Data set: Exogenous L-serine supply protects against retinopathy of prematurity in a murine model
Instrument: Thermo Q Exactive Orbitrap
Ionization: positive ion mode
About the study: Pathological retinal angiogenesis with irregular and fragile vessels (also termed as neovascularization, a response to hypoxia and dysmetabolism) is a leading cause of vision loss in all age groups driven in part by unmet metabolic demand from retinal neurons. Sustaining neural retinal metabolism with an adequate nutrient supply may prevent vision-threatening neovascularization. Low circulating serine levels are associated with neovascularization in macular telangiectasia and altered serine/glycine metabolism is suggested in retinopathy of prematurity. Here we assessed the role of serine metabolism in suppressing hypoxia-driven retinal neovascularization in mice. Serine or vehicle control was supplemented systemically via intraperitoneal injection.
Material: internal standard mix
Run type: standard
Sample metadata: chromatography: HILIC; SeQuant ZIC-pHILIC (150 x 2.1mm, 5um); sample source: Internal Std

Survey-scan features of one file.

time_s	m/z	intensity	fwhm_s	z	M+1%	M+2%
151	141.066	2.9e4	5	-	-	-
151	184.108	2.9e4	5	-	-	-
151	139.086	2.9e4	7	-	-	-
151	127.061	2.8e4	5	-	-	-
151	168.076	2.8e4	5	-	-	-
151	150.066	2.7e4	7	-	-	-
151	139.061	2.6e4	5	-	-	-
151	164.082	2.5e4	5	-	-	-
151	143.081	2.5e4	7	-	-	-
151	191.092	2.5e4	7	-	-	-
151	99.092	2.5e4	9	-	-	-
151	182.092	2.5e4	8	-	-	-
151	135.066	2.4e4	7	-	-	-
151	161.082	2.4e4	5	-	-	-
151	175.097	2.3e4	5	-	-	-
151	116.082	2.3e4	5	-	-	-
151	101.035	2.1e4	51	-	-	-
151	141.102	2.1e4	7	-	-	-
151	129.102	2.0e4	8	-	-	-
151	121.076	1.9e4	8	-	-	-
151	145.097	1.8e4	9	-	-	-
151	225.098	1.8e4	5	-	-	-
151	177.077	1.8e4	5	-	-	-
151	103.051	1.7e4	9	-	-	-
151	120.056	1.7e4	4	-	-	-
151	102.055	1.6e4	40	-	-	-
151	89.035	1.6e4	7	-	-	-
151	151.061	1.6e4	5	-	-	-
151	87.092	1.4e4	18	-	-	-
151	93.045	1.4e4	22	-	-	-
151	155.081	1.4e4	20	-	-	-
151	178.097	1.3e4	9	-	-	-
151	100.087	1.3e4	10	-	-	-
151	194.092	8.8e3	16	-	-	-
151	84.064	8.2e3	29	-	-	-
151	161.092	6.9e3	16	-	-	-
152	372.150	8.9e3	126	-	-	-
153	120.048	1.5e4	158	-	-	-
155	144.950	3.8e4	26	-	-	-
156	230.053	1.7e4	147	-	-	-
156	184.112	7.7e3	160	-	-	-
156	533.442	6.5e3	21	-	-	-
156	235.169	6.1e3	9	-	-	-
157	105.954	5.5e4	8	-	-	-
157	285.297	3.1e4	307	-	-	-
157	145.979	2.6e4	164	-	-	-
157	638.571	7.1e3	28	-	-	-
157	369.351	6.8e3	28	-	-	-
157	156.149	6.4e3	21	-	-	-
157	152.107	6.0e3	32	-	-	-
159	415.211	7.3e3	77	-	-	-
159	225.126	6.7e3	15	-	-	-
159	318.938	6.7e3	10	-	-	-
160	74.109	1.1e4	84	-	-	-
160	721.644	9.8e3	155	-	-	-
160	220.990	7.2e3	53	-	-	-
160	128.953	6.7e3	104	-	-	-
161	167.018	1.5e4	151	-	-	-
161	74.109	8.3e3	16	-	-	-
161	420.318	7.9e3	7	-	-	-
161	252.996	5.9e3	11	-	-	-
164	554.175	2.3e4	11	-	-	-
164	471.104	2.2e4	9	-	-	-
164	628.194	2.1e4	11	-	-	-
164	702.212	1.4e4	9	1	67	-
164	473.102	1.3e4	7	-	-	-
164	445.119	1.1e4	9	-	-	-
164	409.183	1.1e4	7	-	-	-
164	776.230	9.7e3	6	-	-	-
166	151.098	5.1e4	7	-	-	-
166	144.951	4.0e4	15	-	-	-
166	167.092	3.9e4	7	-	-	-
166	179.092	3.6e4	7	-	-	-
166	155.092	2.5e4	4	-	-	-
166	142.061	2.1e4	4	-	-	-
166	181.108	2.0e4	4	-	-	-
166	120.056	1.1e4	8	-	-	-
168	123.964	3.8e4	150	-	-	-
168	431.035	1.7e4	9	-	-	-
170	389.111	3.2e4	11	-	-	-
170	486.935	1.8e4	5	-	-	-
171	371.101	4.5e4	15	1	21	-
171	446.904	4.3e4	9	-	-	-
171	329.171	3.8e4	10	-	-	-
171	448.902	3.6e4	10	-	-	-
171	355.069	2.8e4	19	-	-	-
171	391.004	2.6e4	10	-	-	-
171	397.986	1.9e4	5	-	-	-
171	298.081	1.3e4	5	-	-	-
172	299.257	5.6e4	13	-	-	-
172	378.992	5.5e4	9	-	-	-
172	392.253	5.5e4	12	-	-	-
172	449.348	5.2e4	9	-	-	-
172	310.041	5.0e4	13	-	-	-
172	297.242	4.5e4	9	-	-	-
172	187.029	4.1e4	12	-	-	-
172	605.935	4.0e4	6	-	-	-
172	607.932	3.8e4	9	-	-	-
172	342.833	3.7e4	15	-	-	-
172	388.018	3.6e4	9	-	-	-
172	140.010	3.5e4	12	-	-	-
172	408.870	3.2e4	11	-	-	-
172	84.432	3.1e4	8	-	-	-
172	248.058	3.1e4	16	-	-	-
172	569.898	3.0e4	9	-	-	-
172	167.033	2.8e4	16	-	-	-
172	327.084	2.7e4	7	-	-	-
172	435.294	2.5e4	7	-	-	-
172	348.937	2.4e4	13	-	-	-
172	344.830	2.4e4	12	-	-	-
172	306.242	2.2e4	9	-	-	-
172	295.226	2.1e4	13	-	-	-
172	137.107	1.8e4	165	-	-	-
172	391.283	1.3e4	84	-	-	-
174	250.999	5.4e4	9	-	-	-
174	195.122	4.9e4	15	-	-	-
174	337.954	3.8e4	13	-	-	-
174	194.153	3.8e4	465	-	-	-
174	189.974	3.1e4	10	-	-	-
174	281.247	3.0e4	11	-	-	-
174	111.044	2.4e4	24	-	-	-
174	291.192	2.4e4	9	-	-	-
174	270.184	1.9e4	9	-	-	-
174	225.060	1.8e4	8	-	-	-
175	161.024	5.3e4	9	-	-	-
175	285.018	5.3e4	8	-	-	-
175	622.967	4.9e4	8	-	-	-
175	487.838	4.5e4	6	-	-	-
175	86.006	4.4e4	9	-	-	-
175	279.158	4.4e4	15	-	-	-
175	331.129	3.9e4	14	-	-	-
175	130.086	3.6e4	11	-	-	-
175	220.950	3.5e4	12	-	-	-
175	374.920	3.4e4	7	-	-	-
175	195.101	3.3e4	11	-	-	-
175	334.889	3.1e4	11	-	-	-
175	279.231	3.0e4	15	-	-	-
175	339.949	3.0e4	10	-	-	-
175	155.070	3.0e4	27	-	-	-
175	322.077	2.9e4	15	-	-	-
175	353.749	2.9e4	8	-	-	-
175	69.876	2.6e4	11	-	-	-
175	78.307	2.5e4	6	-	-	-
175	82.066	2.4e4	15	-	-	-
175	462.040	2.4e4	11	-	-	-
175	224.010	2.3e4	8	-	-	-
175	130.068	2.2e4	13	-	-	-
175	628.890	2.1e4	8	-	-	-
175	78.339	1.9e4	17	-	-	-
177	310.976	5.4e4	10	-	-	-
177	451.164	5.3e4	11	-	-	-
177	307.247	5.3e4	10	-	-	-
177	303.011	5.0e4	12	-	-	-
177	409.174	4.8e4	10	-	-	-
177	440.357	4.6e4	11	-	-	-
177	95.073	4.6e4	8	-	-	-
177	84.433	4.5e4	12	-	-	-
177	300.926	4.5e4	14	-	-	-
177	200.200	4.4e4	10	-	-	-
177	78.338	4.3e4	10	-	-	-
177	393.428	4.2e4	9	-	-	-
177	343.062	4.2e4	12	-	-	-
177	198.185	4.1e4	15	-	-	-
177	253.215	3.8e4	12	-	-	-
177	133.962	3.3e4	8	-	-	-
177	186.185	3.3e4	12	-	-	-
177	69.875	3.3e4	8	-	-	-
177	88.436	3.1e4	13	-	-	-
177	105.070	3.1e4	19	-	-	-
177	305.913	3.0e4	12	-	-	-
177	179.106	2.9e4	16	-	-	-
177	281.111	2.9e4	6	-	-	-
177	100.621	2.8e4	6	-	-	-
177	121.101	2.8e4	24	-	-	-
177	115.509	2.7e4	8	-	-	-
177	288.252	2.7e4	15	-	-	-
177	69.850	2.5e4	6	-	-	-
177	235.169	2.5e4	20	-	-	-
177	90.055	2.4e4	12	-	-	-
177	187.106	2.4e4	12	-	-	-
177	299.061	2.3e4	13	-	-	-
177	233.153	1.7e4	13	-	-	-
177	147.117	1.7e4	21	-	-	-
178	359.981	5.4e4	6	-	-	-
178	253.106	5.3e4	7	-	-	-
178	196.937	5.2e4	8	-	-	-
178	123.044	5.1e4	7	-	-	-
178	309.169	4.9e4	11	-	-	-
178	193.158	4.6e4	10	-	-	-
178	122.009	4.6e4	17	-	-	-
178	209.153	4.3e4	12	-	-	-
178	256.169	4.1e4	9	-	-	-
178	72.045	4.0e4	11	-	-	-
178	297.169	4.0e4	8	-	-	-
178	225.195	4.0e4	9	-	-	-
178	558.420	3.9e4	11	-	-	-
178	255.007	3.8e4	8	-	-	-
178	135.080	2.9e4	15	-	-	-
178	258.986	2.6e4	16	-	-	-
178	225.148	2.6e4	9	-	-	-
178	133.101	2.4e4	16	-	-	-
178	123.117	2.4e4	17	-	-	-
178	217.122	2.4e4	12	-	-	-
178	249.184	2.3e4	16	-	-	-
178	153.127	2.1e4	12	-	-	-
180	203.106	5.7e4	15	-	-	-
180	106.032	5.6e4	12	-	-	-
180	326.195	5.0e4	9	-	-	-
180	302.821	4.8e4	12	-	-	-
180	240.926	4.8e4	6	-	-	-
180	285.997	4.3e4	9	-	-	-
180	235.096	3.8e4	7	-	-	-
180	192.138	3.5e4	10	-	-	-
180	299.918	3.2e4	10	-	-	-
180	273.977	3.1e4	9	-	-	-
180	193.122	3.0e4	9	-	-	-
180	308.906	3.0e4	12	-	-	-
180	181.122	3.0e4	9	-	-	-
180	135.117	2.9e4	16	-	-	-
180	219.094	2.8e4	6	-	-	-
180	146.063	2.7e4	9	-	-	-
180	161.020	2.7e4	9	-	-	-
180	304.817	2.7e4	7	-	-	-
180	137.059	2.6e4	11	-	-	-
180	163.111	2.5e4	7	-	-	-
180	137.132	2.2e4	9	-	-	-
180	475.139	2.1e4	17	-	-	-
182	295.190	5.5e4	11	-	-	-
182	265.179	5.2e4	7	-	-	-
182	262.143	4.7e4	6	-	-	-
182	119.086	3.7e4	37	-	-	-
182	214.179	3.7e4	9	-	-	-
182	255.122	3.6e4	8	-	-	-
182	338.951	3.4e4	15	-	-	-
182	333.166	3.2e4	5	-	-	-
182	184.169	3.2e4	7	-	-	-
182	81.070	3.0e4	29	-	-	-
182	155.143	2.7e4	9	-	-	-
182	425.310	2.5e4	7	-	-	-
182	269.210	2.5e4	21	-	-	-
182	292.201	2.4e4	7	-	-	-
182	111.081	2.4e4	27	-	-	-
182	344.206	2.4e4	8	-	-	-
182	298.201	2.0e4	16	-	-	-
182	137.096	1.9e4	30	-	-	-
183	200.164	4.0e4	8	-	-	-
183	253.179	2.7e4	9	-	-	-
183	328.211	2.7e4	7	-	-	-
183	101.060	2.6e4	15	-	-	-
183	199.169	2.6e4	21	-	-	-
183	237.111	2.6e4	5	-	-	-
183	253.046	2.0e4	7	-	-	-
183	194.117	1.8e4	7	-	-	-
184	356.046	5.2e4	9	-	-	-
184	190.126	4.1e4	14	-	-	-
184	408.168	4.0e4	9	-	-	-
184	173.080	4.0e4	9	-	-	-
184	553.118	3.7e4	8	-	-	-
184	211.096	3.7e4	7	-	-	-
184	272.943	3.5e4	7	-	-	-
184	123.080	3.3e4	30	-	-	-
184	173.164	3.2e4	10	-	-	-
184	420.008	2.9e4	7	-	-	-
184	105.034	2.9e4	14	-	-	-
184	208.096	2.8e4	8	-	-	-
184	216.195	2.6e4	8	-	-	-
184	200.106	2.0e4	7	-	-	-
184	192.101	2.0e4	8	-	-	-
184	460.039	1.7e4	12	-	-	-
184	555.115	1.7e4	7	-	-	-
184	398.076	1.6e4	11	-	-	-
184	422.006	1.4e4	7	-	-	-
186	220.082	1.5e4	8	-	-	-
187	179.063	2.4e4	9	-	-	-
187	225.042	2.0e4	12	-	-	-
187	127.112	2.0e4	16	-	-	-
187	133.086	1.2e4	5	-	-	-
188	224.185	5.0e4	8	-	-	-
188	259.035	4.7e4	9	-	-	-
188	343.039	3.3e4	9	-	-	-
188	213.159	2.7e4	9	-	-	-
188	158.081	2.3e4	7	-	-	-
188	113.060	2.0e4	13	-	-	-
188	265.143	2.0e4	11	-	-	-
188	186.148	1.8e4	13	-	-	-
188	159.116	1.4e4	8	-	-	-
188	374.180	1.4e4	7	-	-	-
188	247.132	1.3e4	5	-	-	-
188	198.148	1.2e4	44	-	-	-
188	124.112	1.0e4	9	-	-	-
188	179.092	9.1e3	13	-	-	-
188	74.108	8.3e3	9	-	-	-
190	326.253	3.6e4	8	-	-	-
190	225.159	3.5e4	9	-	-	-
190	212.019	3.5e4	8	-	-	-
190	89.060	2.4e4	12	-	-	-
190	115.075	2.1e4	26	-	-	-
190	175.115	1.9e4	8	-	-	-
190	308.206	1.4e4	5	-	-	-
190	177.127	1.4e4	12	-	-	-
190	254.092	1.2e4	5	-	-	-
190	167.070	8.9e3	7	-	-	-
191	298.920	3.8e4	12	-	-	-
191	396.077	3.0e4	12	-	-	-
191	107.071	2.3e4	20	-	-	-
191	247.961	1.9e4	12	-	-	-
191	174.148	1.9e4	8	-	-	-
191	200.094	1.4e4	7	-	-	-
191	174.112	1.3e4	9	-	-	-
191	253.932	1.2e4	8	-	-	-
191	215.164	1.1e4	5	-	-	-
191	152.948	1.1e4	16	-	-	-
191	353.935	1.0e4	24	-	-	-
191	158.096	7.6e3	9	-	-	-
191	164.107	7.6e3	5	-	-	-
191	168.138	6.8e3	5	-	-	-
192	245.966	4.2e4	12	-	-	-
192	162.040	3.6e4	10	-	-	-
192	334.898	2.3e4	9	-	-	-
192	113.096	2.1e4	12	-	-	-
192	312.035	2.0e4	9	-	-	-
192	201.159	1.5e4	8	-	-	-
192	205.122	1.2e4	17	-	-	-
192	103.087	1.1e4	10	-	-	-
192	336.894	1.1e4	8	-	-	-
192	462.037	1.1e4	7	-	-	-
192	348.914	9.4e3	7	-	-	-
192	196.133	8.6e3	5	-	-	-
192	243.158	7.6e3	5	-	-	-
192	139.988	7.1e3	8	-	-	-
192	129.066	6.8e3	9	-	-	-
193	329.113	4.6e4	8	-	-	-
193	246.242	4.5e4	9	-	-	-
193	233.117	3.9e4	8	-	-	-
193	391.035	2.6e4	7	-	-	-
193	255.158	2.3e4	13	-	-	-
193	138.057	8.7e3	14	-	-	-
195	145.013	5.0e4	13	-	-	-
195	142.123	2.5e4	18	-	-	-
195	295.211	2.2e4	8	-	-	-
196	154.122	3.3e4	208	-	-	-
196	152.016	3.2e4	8	-	-	-
196	218.138	2.6e4	9	-	-	-
196	456.315	2.4e4	8	-	-	-
196	168.065	2.0e4	8	-	-	-
196	163.122	1.5e4	9	-	-	-
196	99.044	1.3e4	18	-	-	-
196	228.124	1.2e4	7	-	-	-
196	172.071	1.1e4	14	-	-	-
196	383.263	1.1e4	7	-	-	-
196	188.164	1.1e4	5	-	-	-
196	83.050	9.3e3	60	-	-	-
196	196.884	8.2e3	7	-	-	-
196	165.048	8.0e3	7	-	-	-
196	178.097	7.9e3	5	-	-	-
196	74.072	6.3e3	7	-	-	-
197	152.049	3.0e4	7	-	-	-
197	165.091	2.9e4	12	-	-	-
197	161.099	2.6e4	9	-	-	-
197	210.112	2.2e4	8	-	-	-
197	149.013	1.6e4	22	-	-	-
197	157.133	1.4e4	12	-	-	-
197	151.965	1.3e4	12	-	-	-
197	191.127	1.0e4	5	-	-	-
199	255.921	3.1e4	8	-	-	-
199	146.947	2.3e4	21	-	-	-
199	184.133	1.2e4	29	-	-	-
199	182.117	1.1e4	26	-	-	-
199	532.437	7.0e3	9	-	-	-
200	237.169	4.1e4	7	-	-	-
200	398.274	4.0e4	7	-	-	-
200	192.887	3.6e4	22	-	-	-
200	194.885	3.6e4	22	-	-	-
200	325.221	3.6e4	7	-	-	-
200	99.081	3.3e4	9	-	-	-
200	158.117	3.1e4	11	-	-	-
200	324.845	2.9e4	22	-	-	-
200	322.846	2.5e4	22	-	-	-
200	87.045	2.4e4	21	-	-	-
200	221.110	1.8e4	8	-	-	-
200	161.074	1.7e4	5	-	-	-
200	131.107	1.7e4	5	-	-	-
200	326.843	1.5e4	20	-	-	-
200	168.113	1.3e4	25	-	-	-
200	187.003	1.1e4	20	-	-	-
200	210.898	1.0e4	19	-	-	-
200	144.138	9.4e3	8	-	-	-
200	241.143	7.8e3	10	-	-	-
201	155.106	4.1e4	17	-	-	-
201	211.132	3.3e4	13	-	-	-
201	123.117	3.2e4	7	-	-	-
201	267.034	3.2e4	15	-	-	-
201	151.123	3.1e4	202	-	-	-
201	147.055	3.1e4	9	-	-	-
201	107.086	2.9e4	9	-	-	-
201	284.330	2.3e4	11	-	-	-
201	163.148	2.2e4	5	-	-	-
201	267.158	2.1e4	9	-	-	-
201	97.065	2.1e4	33	-	-	-
201	124.112	2.0e4	13	-	-	-
